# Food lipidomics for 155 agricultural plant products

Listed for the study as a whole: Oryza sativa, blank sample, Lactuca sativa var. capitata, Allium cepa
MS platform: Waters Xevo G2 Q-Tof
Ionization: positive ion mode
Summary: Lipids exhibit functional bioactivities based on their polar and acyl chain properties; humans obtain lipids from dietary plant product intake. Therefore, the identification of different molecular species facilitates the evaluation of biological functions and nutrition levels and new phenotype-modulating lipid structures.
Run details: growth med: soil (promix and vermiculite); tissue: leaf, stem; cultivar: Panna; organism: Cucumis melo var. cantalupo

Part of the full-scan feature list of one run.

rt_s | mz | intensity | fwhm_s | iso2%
20 | 271.155 | 3.5e2 | 4 | -
20 | 449.106 | 1.6e3 | 8 | -
20 | 171.149 | 1.3e3 | 9 | -
20 | 169.087 | 9.2e2 | 4 | -
20 | 596.178 | 6.7e2 | 2 | -
20 | 787.227 | 6.6e2 | 2 | -
20 | 328.216 | 6.1e2 | 1 | -
20 | 163.133 | 5.0e2 | 4 | -
20 | 208.135 | 1.1e3 | 7 | -
20 | 787.192 | 8.7e2 | 4 | -
20 | 227.162 | 7.7e2 | 5 | -
20 | 209.121 | 7.6e2 | 3 | -
20 | 173.116 | 7.4e2 | 6 | -
20 | 235.154 | 6.1e2 | 7 | -
21 | 163.115 | 4.2e2 | 2 | -
21 | 167.109 | 4.2e2 | 3 | -
22 | 169.122 | 5.9e2 | 7 | -
22 | 295.019 | 3.8e2 | 5 | -
22 | 315.184 | 3.7e2 | 7 | -
23 | 225.144 | 1.6e3 | 5 | -
23 | 149.023 | 4.4e2 | 10 | -
24 | 559.327 | 1.0e3 | 10 | -
26 | 597.287 | 3.7e2 | 5 | -
27 | 482.295 | 6.5e2 | 9 | -
27 | 591.370 | 3.8e2 | 7 | -
27 | 226.181 | 7.1e2 | 4 | -
27 | 149.928 | 5.3e2 | 10 | -
27 | 604.381 | 5.1e2 | 5 | -
28 | 217.150 | 5.0e2 | 2 | -
28 | 198.091 | 3.7e2 | 4 | -
28 | 182.984 | 1.0e3 | 3 | -
28 | 646.394 | 5.3e2 | 5 | -
29 | 501.297 | 6.4e2 | 6 | -
29 | 283.159 | 5.5e2 | 3 | -
29 | 183.151 | 4.2e2 | 4 | -
29 | 255.164 | 3.5e2 | 4 | -
29 | 199.180 | 1.5e3 | 6 | -
29 | 501.310 | 1.1e3 | 5 | -
29 | 618.399 | 7.3e2 | 3 | -
30 | 578.365 | 1.2e3 | 4 | -
30 | 605.384 | 3.7e2 | 3 | -
30 | 195.139 | 3.4e2 | 3 | -
30 | 139.046 | 3.7e2 | 2 | -
31 | 144.982 | 5.9e2 | 5 | -
31 | 482.305 | 4.9e2 | 3 | -
31 | 309.198 | 3.7e2 | 2 | -
31 | 774.194 | 3.5e2 | 2 | -
31 | 283.176 | 5.6e2 | 5 | -
31 | 291.194 | 4.5e2 | 3 | -
31 | 323.056 | 3.5e2 | 2 | -
31 | 270.199 | 5.7e2 | 2 | -
31 | 268.190 | 1.4e3 | 3 | -
31 | 185.111 | 4.2e2 | 2 | -
32 | 199.183 | 7.0e2 | 3 | -
32 | 215.156 | 6.8e2 | 4 | -
32 | 197.002 | 6.4e2 | 8 | -
32 | 155.973 | 4.7e2 | 2 | -
32 | 207.134 | 3.8e2 | 2 | -
32 | 270.210 | 4.8e2 | 2 | -
32 | 618.412 | 4.1e2 | 2 | -
32 | 129.103 | 3.5e2 | 5 | -
32 | 364.084 | 4.7e2 | 3 | -
32 | 611.159 | 4.1e2 | 2 | -
32 | 199.166 | 4.3e2 | 2 | -
33 | 215.159 | 7.2e2 | 2 | -
33 | 364.080 | 3.3e2 | 1 | -
34 | 171.147 | 7.1e2 | 3 | -
34 | 774.458 | 3.8e2 | 2 | -
34 | 171.136 | 7.6e2 | 2 | -
34 | 144.983 | 5.6e2 | 4 | -
34 | 190.960 | 5.5e2 | 2 | -
34 | 773.184 | 4.7e2 | 4 | -
34 | 128.108 | 4.5e2 | 3 | -
34 | 185.115 | 4.1e2 | 2 | -
34 | 611.167 | 3.4e2 | 3 | -
35 | 249.205 | 1.5e3 | 3 | -
35 | 317.211 | 4.0e2 | 2 | -
36 | 188.958 | 8.6e2 | 8 | -
36 | 171.153 | 7.8e2 | 2 | -
36 | 207.158 | 4.0e2 | 4 | -
37 | 269.163 | 3.9e2 | 2 | -
37 | 144.978 | 4.2e2 | 3 | -
38 | 155.973 | 4.3e2 | 3 | -
38 | 773.189 | 6.4e2 | 5 | -
38 | 275.200 | 5.2e2 | 7 | -
39 | 147.931 | 1.0e3 | 4 | -
39 | 182.984 | 5.8e2 | 3 | -
39 | 197.001 | 5.0e2 | 2 | -
39 | 791.462 | 3.9e2 | 3 | -
40 | 774.480 | 3.5e2 | 2 | -
41 | 144.981 | 4.3e2 | 5 | -
41 | 199.168 | 4.2e2 | 2 | -
41 | 226.200 | 3.8e2 | 3 | -
41 | 213.149 | 9.2e2 | 2 | -
41 | 181.122 | 5.3e2 | 2 | -
41 | 227.200 | 4.2e2 | 4 | -
41 | 343.232 | 3.3e2 | 1 | -
41 | 190.960 | 5.0e2 | 3 | -
41 | 188.961 | 6.5e2 | 4 | -
42 | 171.149 | 9.1e2 | 9 | -
42 | 197.000 | 6.0e2 | 5 | -
42 | 774.183 | 5.5e2 | 2 | -
42 | 274.275 | 3.8e2 | 4 | -
43 | 230.243 | 4.0e2 | 1 | -
43 | 275.203 | 3.5e2 | 3 | -
43 | 170.129 | 7.3e2 | 1 | -
44 | 230.248 | 4.7e2 | 9 | -
44 | 155.972 | 4.4e2 | 2 | -
44 | 343.224 | 4.3e2 | 1 | -
44 | 202.127 | 4.1e2 | 2 | -
44 | 207.154 | 4.7e2 | 2 | -
44 | 188.957 | 1.1e3 | 4 | -
45 | 213.149 | 8.5e2 | 3 | -
45 | 147.929 | 6.3e2 | 3 | -
45 | 144.983 | 5.2e2 | 13 | -
45 | 203.038 | 4.2e2 | 2 | -
45 | 181.120 | 4.6e2 | 2 | -
45 | 155.975 | 4.3e2 | 6 | -
45 | 169.136 | 4.2e2 | 2 | -
45 | 234.054 | 3.6e2 | 3 | -
46 | 203.032 | 5.1e2 | 3 | -
46 | 190.958 | 8.5e2 | 18 | -
46 | 170.129 | 8.5e2 | 4 | -
46 | 128.108 | 4.2e2 | 8 | -
46 | 183.143 | 3.4e2 | 3 | -
47 | 197.004 | 9.3e2 | 10 | -
48 | 169.132 | 4.8e2 | 11 | -
48 | 343.230 | 4.5e2 | 3 | -
49 | 203.123 | 6.6e2 | 4 | -
49 | 203.036 | 5.3e2 | 6 | -
49 | 334.300 | 3.6e2 | 5 | -
50 | 288.290 | 1.1e3 | 8 | -
50 | 334.293 | 5.8e2 | 5 | -
50 | 343.223 | 4.2e2 | 5 | -
50 | 213.184 | 3.8e2 | 4 | -
50 | 149.931 | 8.7e2 | 7 | -
51 | 773.173 | 3.8e2 | 3 | -
52 | 149.024 | 5.0e2 | 5 | -
53 | 391.285 | 3.3e2 | 2 | -
53 | 171.143 | 8.0e2 | 3 | -
53 | 155.106 | 3.3e2 | 5 | -
54 | 128.104 | 4.9e2 | 2 | -
54 | 295.214 | 3.3e2 | 3 | -
54 | 227.164 | 1.6e3 | 3 | -
54 | 349.239 | 5.5e2 | 2 | -
54 | 181.118 | 5.2e2 | 5 | -
54 | 153.127 | 4.9e2 | 2 | -
54 | 209.193 | 4.6e2 | 3 | -
54 | 155.975 | 3.5e2 | 3 | -
55 | 351.255 | 5.2e2 | 4 | -
55 | 171.149 | 1.2e3 | 5 | -
55 | 181.124 | 8.1e2 | 4 | -
55 | 141.093 | 4.3e2 | 3 | -
55 | 135.119 | 3.8e2 | 4 | -
55 | 288.286 | 7.2e2 | 3 | -
55 | 756.452 | 3.4e2 | 3 | -
55 | 169.132 | 3.4e2 | 3 | -
56 | 144.979 | 4.2e2 | 4 | -
56 | 227.166 | 1.6e3 | 2 | -
56 | 188.959 | 8.4e2 | 13 | -
56 | 207.160 | 5.7e2 | 1 | -
56 | 182.986 | 5.5e2 | 5 | -
56 | 772.460 | 3.6e2 | 3 | -
57 | 299.175 | 5.6e2 | 5 | -
57 | 790.464 | 5.0e2 | 4 | -
57 | 155.972 | 4.3e2 | 1 | -
57 | 790.436 | 3.9e2 | 3 | -
57 | 774.446 | 4.8e2 | 3 | -
58 | 452.318 | 4.9e2 | 3 | -
58 | 227.163 | 1.7e3 | 4 | -
58 | 125.103 | 4.7e2 | 2 | -
58 | 181.122 | 8.1e2 | 4 | -
58 | 293.212 | 5.3e2 | 2 | -
58 | 113.070 | 3.8e2 | 2 | -
59 | 774.466 | 7.3e2 | 4 | -
59 | 277.177 | 4.0e2 | 2 | -
60 | 155.105 | 3.7e2 | 2 | -
60 | 773.201 | 3.5e2 | 2 | -
60 | 221.118 | 1.1e3 | 7 | -
60 | 301.213 | 6.5e2 | 2 | -
60 | 452.325 | 5.8e2 | 4 | -
60 | 213.189 | 3.6e2 | 2 | -
60 | 227.197 | 3.5e2 | 1 | -
60 | 773.441 | 3.6e2 | 2 | -
60 | 190.955 | 6.4e2 | 2 | -
61 | 772.457 | 4.6e2 | 3 | -
62 | 220.173 | 4.5e2 | 3 | -
62 | 199.171 | 5.6e2 | 7 | -
62 | 258.119 | 3.9e2 | 3 | -
62 | 129.104 | 3.3e2 | 3 | -
62 | 770.474 | 7.2e2 | 2 | -
62 | 790.453 | 5.1e2 | 5 | -
62 | 773.193 | 4.7e2 | 3 | -
63 | 149.023 | 7.9e2 | 2 | -
63 | 170.134 | 5.0e2 | 2 | -
63 | 199.167 | 4.5e2 | 1 | -
64 | 197.000 | 7.0e2 | 3 | -
64 | 295.209 | 3.5e2 | 4 | -
64 | 203.107 | 3.4e2 | 5 | -
64 | 235.168 | 6.3e2 | 1 | -
64 | 599.401 | 3.4e2 | 2 | -
65 | 774.187 | 4.5e2 | 2 | -
65 | 391.279 | 3.8e2 | 2 | -
65 | 223.063 | 3.4e2 | 3 | -
65 | 227.201 | 4.0e2 | 2 | -
65 | 185.153 | 4.0e2 | 3 | -
65 | 199.171 | 5.1e2 | 3 | -
65 | 155.970 | 4.1e2 | 2 | -
66 | 169.131 | 3.8e2 | 1 | -
67 | 139.044 | 3.3e2 | 5 | -
67 | 155.975 | 4.7e2 | 7 | -
67 | 199.169 | 5.3e2 | 4 | -
67 | 213.184 | 3.5e2 | 4 | -
67 | 190.947 | 3.4e2 | 2 | -
68 | 197.001 | 7.5e2 | 5 | -
68 | 155.113 | 3.7e2 | 2 | -
68 | 599.421 | 4.7e2 | 3 | -
68 | 181.122 | 4.5e2 | 3 | -
69 | 327.231 | 6.9e2 | 2 | -
69 | 309.225 | 4.7e2 | 4 | -
69 | 128.107 | 4.0e2 | 8 | -
69 | 155.971 | 3.8e2 | 2 | -
69 | 209.151 | 3.3e2 | 2 | -
69 | 149.932 | 9.2e2 | 14 | -
70 | 171.135 | 4.9e2 | 2 | -
70 | 147.932 | 9.9e2 | 13 | -
70 | 171.149 | 9.9e2 | 14 | -
70 | 149.021 | 3.8e2 | 2 | -
71 | 199.167 | 4.1e2 | 2 | -
71 | 601.422 | 3.8e2 | 3 | -
71 | 297.191 | 7.0e2 | 4 | -
71 | 170.124 | 4.2e2 | 1 | -
72 | 171.151 | 8.6e2 | 6 | -
72 | 199.140 | 5.4e2 | 2 | -
72 | 772.448 | 5.1e2 | 1 | -
72 | 207.164 | 4.5e2 | 2 | -
73 | 113.069 | 3.6e2 | 2 | -
73 | 277.216 | 1.6e3 | 4 | -
73 | 199.170 | 5.2e2 | 3 | -
73 | 391.266 | 7.1e2 | 3 | -
73 | 129.103 | 4.5e2 | 7 | -
73 | 601.414 | 4.0e2 | 2 | -
74 | 373.247 | 1.1e3 | 2 | -
74 | 170.130 | 7.6e2 | 5 | -
74 | 293.210 | 6.6e2 | 3 | -
74 | 128.104 | 4.1e2 | 2 | -
74 | 772.459 | 4.4e2 | 3 | -
74 | 772.430 | 3.5e2 | 2 | -
74 | 294.207 | 3.5e2 | 2 | -
74 | 694.420 | 3.3e2 | 2 | -
75 | 277.212 | 1.3e3 | 2 | -
75 | 197.002 | 5.3e2 | 8 | -
75 | 213.185 | 3.6e2 | 4 | -
75 | 181.124 | 5.4e2 | 1 | -
75 | 213.192 | 3.6e2 | 2 | -
75 | 182.986 | 3.6e2 | 3 | -
75 | 207.051 | 7.8e2 | 4 | -
75 | 316.323 | 5.4e2 | 4 | -
75 | 171.147 | 1.2e3 | 3 | -
76 | 235.045 | 1.4e3 | 5 | -
76 | 311.120 | 1.3e3 | 2 | -
76 | 196.997 | 3.5e2 | 2 | -
76 | 326.146 | 9.7e2 | 6 | -
76 | 197.007 | 4.8e2 | 2 | -
77 | 190.959 | 1.0e3 | 4 | -
77 | 209.084 | 6.4e2 | 2 | -
77 | 200.202 | 4.8e2 | 4 | -
77 | 149.928 | 7.8e2 | 3 | -
77 | 147.934 | 7.4e2 | 2 | -
77 | 601.428 | 4.5e2 | 3 | -
77 | 265.151 | 3.3e2 | 2 | -
78 | 149.932 | 9.5e2 | 9 | -
78 | 170.126 | 6.2e2 | 2 | -
78 | 200.199 | 3.8e2 | 2 | -
78 | 301.223 | 3.7e2 | 3 | -
78 | 147.931 | 9.7e2 | 6 | -
78 | 280.159 | 6.8e2 | 3 | -
78 | 211.109 | 3.9e2 | 2 | -
78 | 144.983 | 3.4e2 | 2 | -
78 | 519.327 | 1.3e3 | 6 | -
79 | 267.170 | 9.0e2 | 5 | -
79 | 155.114 | 3.6e2 | 2 | -
79 | 128.104 | 3.5e2 | 2 | -
79 | 317.288 | 1.3e3 | 4 | -
79 | 171.148 | 9.0e2 | 2 | -
79 | 181.122 | 4.9e2 | 2 | -
79 | 150.031 | 5.6e2 | 1 | -
79 | 383.262 | 5.0e2 | 4 | -
80 | 170.129 | 6.0e2 | 2 | -
80 | 150.026 | 4.3e2 | 6 | -
80 | 191.073 | 3.9e2 | 1 | -
80 | 111.093 | 4.8e2 | 2 | -
81 | 205.087 | 1.2e3 | 6 | -
81 | 265.142 | 4.9e2 | 6 | -
81 | 147.936 | 8.0e2 | 2 | -
81 | 199.172 | 5.0e2 | 2 | -
81 | 476.280 | 7.7e2 | 6 | -
82 | 316.324 | 7.4e2 | 4 | -
82 | 169.132 | 6.1e2 | 6 | -
82 | 600.414 | 4.3e2 | 2 | -
82 | 391.282 | 4.1e2 | 4 | -
82 | 199.169 | 5.3e2 | 3 | -
82 | 282.167 | 8.9e2 | 3 | -
82 | 128.108 | 6.1e2 | 3 | -
82 | 602.433 | 4.1e2 | 3 | -
83 | 403.230 | 5.0e2 | 2 | -
83 | 114.091 | 3.5e2 | 3 | -
83 | 190.960 | 8.6e2 | 2 | -
84 | 599.394 | 3.4e2 | 4 | -
84 | 241.203 | 4.8e2 | 2 | -
84 | 602.423 | 4.8e2 | 2 | -
84 | 872.543 | 6.6e2 | 2 | -
84 | 188.962 | 6.4e2 | 5 | -
85 | 197.002 | 4.4e2 | 4 | -
85 | 247.228 | 3.5e2 | 3 | -
86 | 190.956 | 6.4e2 | 4 | -
86 | 301.216 | 4.7e2 | 2 | -
86 | 599.423 | 9.3e2 | 2 | -
86 | 169.134 | 4.6e2 | 2 | -
86 | 155.108 | 4.3e2 | 3 | -
86 | 207.162 | 3.5e2 | 6 | -
86 | 519.331 | 1.3e3 | 2 | -
86 | 190.960 | 7.8e2 | 3 | -
87 | 213.187 | 5.0e2 | 2 | -
87 | 642.236 | 4.8e2 | 3 | -
87 | 599.385 | 3.8e2 | 3 | -
87 | 601.422 | 1.1e3 | 6 | -
87 | 600.421 | 5.1e2 | 4 | -
87 | 873.552 | 4.0e2 | 1 | -
87 | 188.958 | 8.4e2 | 4 | -
87 | 618.434 | 8.2e2 | 2 | -
88 | 182.986 | 4.5e2 | 2 | -
88 | 169.130 | 3.9e2 | 1 | -
88 | 599.411 | 6.8e2 | 4 | -
88 | 199.168 | 4.4e2 | 3 | -
88 | 129.105 | 3.6e2 | 2 | -
88 | 170.132 | 8.5e2 | 5 | -
89 | 190.959 | 1.0e3 | 1 | -
89 | 197.007 | 3.6e2 | 1 | -
90 | 643.239 | 5.8e2 | 4 | -
90 | 295.231 | 5.4e2 | 2 | -
90 | 601.427 | 1.1e3 | 8 | -
91 | 602.439 | 6.2e2 | 2 | -
91 | 383.264 | 6.6e2 | 2 | -
91 | 170.128 | 6.1e2 | 2 | -
91 | 644.239 | 4.3e2 | 1 | -
91 | 752.477 | 3.7e2 | 2 | -
91 | 410.286 | 9.4e2 | 4 | -
91 | 618.441 | 7.0e2 | 1 | -
91 | 129.108 | 4.4e2 | 4 | -
91 | 888.532 | 3.6e2 | 2 | -
91 | 583.419 | 3.3e2 | 1 | -
91 | 279.230 | 6.6e2 | 4 | -
91 | 537.301 | 6.3e2 | 2 | -
92 | 277.219 | 9.9e2 | 5 | -
92 | 600.408 | 3.8e2 | 3 | -
92 | 167.103 | 3.4e2 | 3 | -
92 | 353.270 | 1.2e3 | 3 | -
92 | 532.351 | 9.9e2 | 3 | -
92 | 221.154 | 4.8e2 | 2 | -
92 | 618.414 | 6.3e2 | 3 | -
92 | 904.520 | 6.2e2 | 1 | -
93 | 199.173 | 5.8e2 | 4 | -
93 | 497.312 | 5.2e2 | 4 | -
93 | 171.134 | 3.5e2 | 2 | -
93 | 770.467 | 6.2e2 | 4 | -
93 | 183.140 | 5.7e2 | 2 | -
93 | 128.111 | 3.6e2 | 1 | -
93 | 383.258 | 3.5e2 | 6 | -
93 | 171.150 | 8.8e2 | 15 | -
93 | 602.418 | 5.6e2 | 2 | -
93 | 301.215 | 4.8e2 | 4 | -
94 | 367.281 | 3.8e2 | 3 | -
94 | 518.337 | 3.6e2 | 3 | -
94 | 221.158 | 3.8e2 | 1 | -
94 | 188.959 | 1.1e3 | 13 | -
94 | 619.431 | 5.9e2 | 4 | -
94 | 170.132 | 5.5e2 | 3 | -
95 | 227.203 | 7.2e2 | 2 | -
95 | 149.934 | 7.0e2 | 2 | -
95 | 599.416 | 4.0e2 | 2 | -
95 | 1383.097 | 4.6e2 | 4 | -
96 | 147.933 | 1.2e3 | 16 | -
96 | 602.443 | 4.3e2 | 5 | -
96 | 391.290 | 3.5e2 | 2 | -
96 | 170.126 | 4.7e2 | 2 | -
96 | 776.462 | 3.9e2 | 1 | -
96 | 920.510 | 3.6e2 | 2 | -
96 | 149.030 | 4.1e2 | 2 | -
96 | 1036.826 | 1.5e3 | 3 | -
96 | 773.180 | 5.1e2 | 1 | -
97 | 169.132 | 5.4e2 | 4 | -
97 | 389.111 | 4.7e2 | 2 | -
97 | 600.427 | 4.1e2 | 4 | -
97 | 171.149 | 6.2e2 | 2 | -
97 | 774.473 | 4.2e2 | 2 | -
97 | 219.176 | 3.6e2 | 3 | -
97 | 904.530 | 8.3e2 | 6 | -
97 | 537.312 | 4.8e2 | 2 | -
97 | 583.416 | 1.3e3 | 5 | -
